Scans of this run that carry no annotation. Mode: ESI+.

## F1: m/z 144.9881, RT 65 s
61.0116 = 10%, 62.0195 = 100%, 72.9381 = 4%, 79.0221 = 76%, 90.9482 = 4%, 105.9815 = 4%, 114.9866 = 78%, 116.9097 = 9%, 121.9666 = 4%, 122.0196 = 23%, 123.9918 = 71%, 134.9201 = 47%

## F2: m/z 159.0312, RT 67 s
55.9353 = 16%, 63.9986 = 3%, 65.9944 = 3%, 72.9379 = 4%, 79.0219 = 100%, 81.0177 = 95%, 88.9690 = 3%, 90.9483 = 3%, 107.0003 = 3%, 107.9508 = 3%, 116.0055 = 7%, 117.0033 = 4%, 128.9509 = 15%, 135.9454 = 7%, 146.9613 = 8%, 153.9561 = 4%

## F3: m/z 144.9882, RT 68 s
61.0115 = 8%, 62.0194 = 100%, 63.9984 = 3%, 70.9587 = 3%, 72.9379 = 4%, 79.0220 = 74%, 90.9481 = 6%, 105.9807 = 4%, 114.9864 = 69%, 116.9094 = 8%, 121.9665 = 8%, 122.0195 = 32%, 123.9916 = 88%, 134.9198 = 54%

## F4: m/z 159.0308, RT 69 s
55.9354 = 18%, 63.9987 = 3%, 65.9944 = 4%, 72.9380 = 5%, 79.0220 = 100%, 81.0178 = 94%, 88.9691 = 3%, 90.9484 = 4%, 107.0001 = 3%, 107.9509 = 3%, 114.9717 = 3%, 116.0056 = 6%, 117.0031 = 3%, 125.9612 = 2%, 128.9510 = 20%, 135.9456 = 10%, 146.9615 = 9%, 153.9559 = 6%

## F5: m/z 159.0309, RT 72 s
55.9352 = 17%, 63.9985 = 3%, 65.9942 = 3%, 72.9378 = 5%, 79.0218 = 100%, 81.0175 = 96%, 88.9688 = 2%, 89.9404 = 2%, 90.9481 = 4%, 107.0000 = 3%, 107.9506 = 3%, 114.9714 = 2%, 116.0053 = 11%, 117.0029 = 6%, 125.9609 = 2%, 128.9506 = 20%, 135.9450 = 10%, 146.9610 = 7%, 153.9556 = 5%

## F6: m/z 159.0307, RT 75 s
55.9353 = 23%, 63.9986 = 3%, 65.9943 = 2%, 72.9379 = 6%, 79.0219 = 98%, 81.0177 = 100%, 88.9690 = 4%, 89.9404 = 4%, 90.9482 = 6%, 107.0003 = 2%, 107.9508 = 5%, 114.9717 = 3%, 116.0056 = 9%, 117.0033 = 5%, 125.9613 = 2%, 128.9509 = 24%, 135.9453 = 11%, 146.9612 = 10%, 153.9559 = 7%

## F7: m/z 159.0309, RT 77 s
55.9353 = 26%, 63.9985 = 3%, 65.9944 = 2%, 72.9379 = 8%, 73.9456 = 2%, 79.0219 = 100%, 81.0176 = 100%, 88.9689 = 4%, 89.9404 = 3%, 90.9481 = 6%, 107.0002 = 5%, 107.9508 = 5%, 107.9981 = 3%, 114.9716 = 3%, 116.0054 = 15%, 117.0031 = 7%, 125.9610 = 3%, 128.9508 = 30%, 135.9453 = 13%, 146.9612 = 14%, 153.9557 = 9%

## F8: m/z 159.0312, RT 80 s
55.9354 = 28%, 63.9987 = 3%, 65.9945 = 2%, 72.9379 = 7%, 73.9457 = 2%, 79.0220 = 100%, 81.0178 = 96%, 88.9691 = 4%, 89.9404 = 3%, 90.9484 = 6%, 107.0004 = 7%, 107.9509 = 4%, 107.9982 = 2%, 114.9720 = 3%, 116.0056 = 17%, 117.0034 = 8%, 118.0019 = 2%, 125.9612 = 3%, 128.9509 = 27%, 135.9454 = 14%, 146.9614 = 14%, 153.9560 = 9%

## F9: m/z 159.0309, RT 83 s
55.9352 = 34%, 61.0114 = 2%, 63.9984 = 3%, 65.9942 = 3%, 72.9377 = 9%, 73.9455 = 3%, 79.0217 = 100%, 81.0175 = 100%, 88.9688 = 5%, 89.9404 = 4%, 90.9480 = 7%, 107.0000 = 5%, 107.9505 = 6%, 114.9715 = 4%, 116.0052 = 15%, 117.0029 = 6%, 117.9350 = 2%, 118.0014 = 2%, 125.9608 = 4%, 128.9505 = 40%, 135.9450 = 19%, 146.9609 = 19%, 153.9554 = 12%

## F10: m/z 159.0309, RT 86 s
55.9353 = 45%, 61.0117 = 2%, 63.9986 = 3%, 65.9944 = 3%, 71.9300 = 2%, 72.9379 = 13%, 73.9456 = 3%, 79.0219 = 100%, 81.0177 = 97%, 88.9690 = 6%, 89.9405 = 4%, 90.9483 = 10%, 105.9352 = 2%, 107.0003 = 5%, 107.9508 = 8%, 114.9716 = 5%, 116.0055 = 16%, 117.0031 = 5%, 117.9350 = 3%, 125.9610 = 6%, 128.9508 = 46%, 135.9453 = 24%, 146.9613 = 25%, 153.9559 = 15%

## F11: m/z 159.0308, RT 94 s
55.9354 = 58%, 61.0116 = 2%, 63.9986 = 3%, 65.9946 = 3%, 71.9302 = 3%, 72.9380 = 15%, 73.9457 = 4%, 79.0220 = 100%, 81.0178 = 98%, 88.9691 = 9%, 89.9405 = 6%, 90.9483 = 13%, 105.9352 = 3%, 107.0003 = 9%, 107.9510 = 9%, 113.9640 = 2%, 114.9719 = 5%, 116.0056 = 31%, 117.0034 = 8%, 117.9351 = 4%, 118.0018 = 3%, 125.0106 = 3%, 125.9612 = 9%, 128.9510 = 61%, 135.9454 = 30%, 146.9614 = 32%, 153.9560 = 19%

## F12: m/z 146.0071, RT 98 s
62.0193 = 3%, 76.9988 = 7%, 79.0219 = 4%, 86.0042 = 16%, 91.0547 = 3%, 95.0092 = 4%, 97.9948 = 3%, 107.0002 = 32%, 116.0054 = 100%, 118.0653 = 54%, 125.0106 = 8%

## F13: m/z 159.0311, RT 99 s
55.9353 = 62%, 61.0116 = 2%, 63.9985 = 2%, 65.9945 = 3%, 70.9585 = 3%, 71.9302 = 3%, 72.9379 = 15%, 73.9458 = 5%, 79.0219 = 100%, 81.0177 = 94%, 86.0043 = 3%, 88.9691 = 9%, 89.9405 = 7%, 90.9483 = 12%, 105.9351 = 3%, 107.0003 = 14%, 107.9508 = 10%, 107.9978 = 3%, 113.9640 = 3%, 114.9718 = 7%, 116.0055 = 40%, 117.0033 = 8%, 117.9350 = 4%, 118.0020 = 2%, 125.0107 = 2%, 125.9611 = 8%, 128.9509 = 68%, 135.9454 = 31%, 146.9614 = 34%, 153.9559 = 22%

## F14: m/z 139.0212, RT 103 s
56.9656 = 5%, 61.0115 = 3%, 76.9988 = 11%, 79.0218 = 8%, 86.0041 = 34%, 95.0093 = 9%, 97.9950 = 3%, 107.0002 = 39%, 108.9956 = 3%, 116.0054 = 100%, 118.0017 = 4%, 125.0105 = 9%

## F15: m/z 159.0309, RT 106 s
55.9353 = 89%, 61.0114 = 2%, 63.9986 = 3%, 65.9944 = 3%, 70.9585 = 4%, 71.9300 = 3%, 72.9378 = 21%, 73.9457 = 6%, 79.0219 = 99%, 81.0176 = 100%, 86.0040 = 3%, 88.9689 = 15%, 89.9404 = 9%, 90.9482 = 21%, 105.9354 = 5%, 107.0002 = 12%, 107.9507 = 15%, 107.9984 = 2%, 108.9587 = 3%, 113.9642 = 3%, 114.9717 = 8%, 116.0054 = 39%, 117.0031 = 9%, 117.9351 = 5%, 118.0020 = 2%, 125.0107 = 5%, 125.9611 = 14%, 128.9507 = 92%, 135.9452 = 45%, 146.9612 = 55%, 153.9557 = 33%

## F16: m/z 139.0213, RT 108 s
56.9657 = 5%, 61.0114 = 4%, 76.9988 = 9%, 79.0219 = 10%, 86.0042 = 27%, 95.0094 = 7%, 97.9952 = 2%, 107.0003 = 37%, 107.9899 = 2%, 108.9960 = 4%, 116.0055 = 100%, 116.9720 = 4%, 118.0015 = 4%, 125.0107 = 10%

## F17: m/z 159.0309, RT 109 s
55.9353 = 97%, 61.0115 = 2%, 63.9985 = 2%, 65.9943 = 3%, 70.9587 = 3%, 71.9300 = 5%, 72.9378 = 25%, 73.9456 = 8%, 79.0219 = 94%, 81.0176 = 89%, 86.0041 = 3%, 88.9690 = 16%, 89.9404 = 11%, 90.9482 = 23%, 105.9349 = 6%, 106.9793 = 2%, 107.0001 = 14%, 107.9507 = 15%, 107.9981 = 3%, 108.9586 = 4%, 113.9638 = 5%, 114.9717 = 7%, 116.0054 = 41%, 117.0031 = 7%, 117.9349 = 4%, 125.0107 = 4%, 125.9611 = 19%, 128.9507 = 100%, 131.9739 = 2%, 135.9452 = 53%, 146.9612 = 65%, 153.9557 = 42%

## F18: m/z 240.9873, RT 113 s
84.9603 = 92%, 102.9706 = 6%, 105.0450 = 63%, 106.0289 = 4%, 123.0554 = 29%, 124.0394 = 100%, 134.9783 = 3%, 162.9734 = 47%, 180.9840 = 66%, 198.9947 = 8%

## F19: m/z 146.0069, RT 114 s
62.0191 = 4%, 76.9986 = 3%, 79.0218 = 5%, 86.0041 = 15%, 95.0095 = 5%, 97.9946 = 4%, 107.0002 = 34%, 116.0054 = 100%, 118.9674 = 9%, 119.9751 = 2%, 125.0106 = 10%

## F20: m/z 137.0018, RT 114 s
56.9657 = 2%, 67.0551 = 5%, 69.0343 = 2%, 69.0707 = 2%, 76.9989 = 12%, 79.0220 = 3%, 79.0549 = 3%, 81.0705 = 2%, 86.0042 = 42%, 91.0548 = 3%, 93.0704 = 2%, 95.0094 = 12%, 95.0861 = 2%, 97.9949 = 3%, 107.0003 = 36%, 108.9954 = 3%, 109.1014 = 3%, 116.0055 = 100%, 125.0107 = 6%

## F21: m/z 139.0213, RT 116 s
56.9656 = 8%, 76.9989 = 8%, 79.0219 = 8%, 86.0041 = 29%, 95.0093 = 10%, 107.0003 = 33%, 116.0055 = 100%, 125.0106 = 8%

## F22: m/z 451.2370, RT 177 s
105.0337 = 100%, 105.0700 = 24%, 226.1220 = 84%

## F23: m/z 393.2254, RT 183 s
56.9022 = 1%, 69.0705 = 1%, 79.8799 = 1%, 105.0706 = 1%, 135.0784 = 3%, 151.0731 = 2%, 161.0576 = 22%, 176.0816 = 2%, 177.0890 = 2%, 193.0841 = 23%, 233.1142 = 2%, 235.1313 = 8%, 261.1467 = 14%, 273.1480 = 3%, 287.1633 = 2%, 301.1763 = 2%, 327.1941 = 2%, 343.1882 = 11%, 343.2238 = 3%, 359.2193 = 35%, 361.1986 = 35%, 381.4023 = 2%, 381.4427 = 3%, 393.2253 = 100%

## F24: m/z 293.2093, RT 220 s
55.0548 = 27%, 67.0545 = 45%, 69.0703 = 23%, 79.0544 = 28%, 81.0699 = 57%, 83.0854 = 24%, 91.0541 = 29%, 93.0698 = 39%, 95.0489 = 27%, 95.0853 = 38%, 99.0800 = 10%, 105.0695 = 36%, 107.0486 = 15%, 107.0851 = 37%, 109.0642 = 16%, 109.1005 = 15%, 111.0799 = 11%, 117.0694 = 14%, 119.0848 = 28%, 121.1007 = 23%, 123.0794 = 12%, 123.1161 = 10%, 131.0846 = 17%, 133.1000 = 30%, 137.0949 = 16%, 145.0998 = 11%, 147.1157 = 20%, 149.0943 = 19%, 151.1107 = 18%, 159.1158 = 15%, 163.1104 = 17%, 177.1263 = 13%, 247.2035 = 10%, 257.1884 = 15%, 275.1982 = 100%, 293.2089 = 70%

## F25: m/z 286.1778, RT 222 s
57.0705 = 5%, 79.0543 = 3%, 81.0334 = 2%, 85.0648 = 7%, 105.0695 = 48%, 109.0277 = 2%, 122.0959 = 2%, 123.0435 = 3%, 137.0953 = 5%, 139.1107 = 4%, 148.0743 = 4%, 165.0898 = 100%, 286.1780 = 56%

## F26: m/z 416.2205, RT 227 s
107.0860 = 1%, 119.0859 = 45%, 120.0892 = 23%, 129.0315 = 3%, 135.0806 = 3%, 136.0840 = 1%, 156.0422 = 3%, 157.0498 = 2%, 263.0923 = 3%, 264.0992 = 6%, 416.2198 = 100%

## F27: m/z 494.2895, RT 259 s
94.0059 = 3%, 121.0646 = 3%, 158.0697 = 11%, 170.0582 = 3%, 177.0884 = 67%, 178.0860 = 3%, 190.0596 = 5%, 200.0687 = 3%, 201.0757 = 11%, 215.0911 = 10%, 221.8921 = 3%, 237.1123 = 4%, 264.0408 = 3%, 266.1143 = 4%, 267.1209 = 4%, 280.1297 = 15%, 294.1816 = 3%, 308.1640 = 4%, 310.1782 = 6%, 317.2074 = 4%, 322.1779 = 21%, 323.1859 = 20%, 340.1876 = 17%, 381.3828 = 5%, 381.4227 = 6%, 418.2318 = 5%, 448.2833 = 4%, 476.2775 = 9%, 477.2824 = 11%, 494.2852 = 100%

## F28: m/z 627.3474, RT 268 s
105.0702 = 6%, 310.1460 = 2%, 328.1581 = 43%, 346.1681 = 18%, 356.1530 = 100%, 374.1646 = 10%, 627.3456 = 4%

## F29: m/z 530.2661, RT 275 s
53.0732 = 4%, 60.0334 = 4%, 121.9224 = 5%, 144.1206 = 5%, 158.0704 = 6%, 170.0576 = 18%, 185.0815 = 8%, 201.0757 = 21%, 215.0916 = 8%, 266.1151 = 7%, 267.1225 = 18%, 267.2766 = 5%, 268.1309 = 4%, 280.1307 = 8%, 294.1461 = 8%, 308.1599 = 6%, 309.1632 = 5%, 310.1778 = 27%, 322.1773 = 40%, 323.1859 = 61%, 340.1872 = 48%, 378.2049 = 8%, 381.3967 = 10%, 381.4395 = 17%, 392.2181 = 7%, 476.2763 = 8%, 494.2709 = 51%, 513.2611 = 10%, 514.1243 = 5%, 530.2638 = 100%

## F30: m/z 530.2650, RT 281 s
64.9131 = 3%, 78.0114 = 3%, 158.0703 = 7%, 163.2032 = 4%, 170.0584 = 4%, 177.0888 = 27%, 188.0181 = 4%, 190.0605 = 6%, 200.0684 = 5%, 201.0759 = 20%, 215.0917 = 19%, 267.1225 = 9%, 268.1313 = 7%, 280.1302 = 15%, 308.1626 = 5%, 310.1774 = 20%, 322.1775 = 28%, 323.1845 = 29%, 340.1875 = 35%, 378.2010 = 14%, 381.3693 = 6%, 381.4093 = 8%, 381.4494 = 6%, 392.2198 = 21%, 460.2824 = 7%, 476.2734 = 30%, 477.2834 = 15%, 494.2880 = 100%, 513.2623 = 4%, 530.2626 = 52%

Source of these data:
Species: Limonia acidissima
MS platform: Q Exactive
Preparation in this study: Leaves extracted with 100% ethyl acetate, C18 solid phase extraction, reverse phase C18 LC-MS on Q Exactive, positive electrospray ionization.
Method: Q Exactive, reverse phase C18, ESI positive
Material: leaves
Extract: ethyl acetate (100%)
Data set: sdiv ecometabolomics toydataset
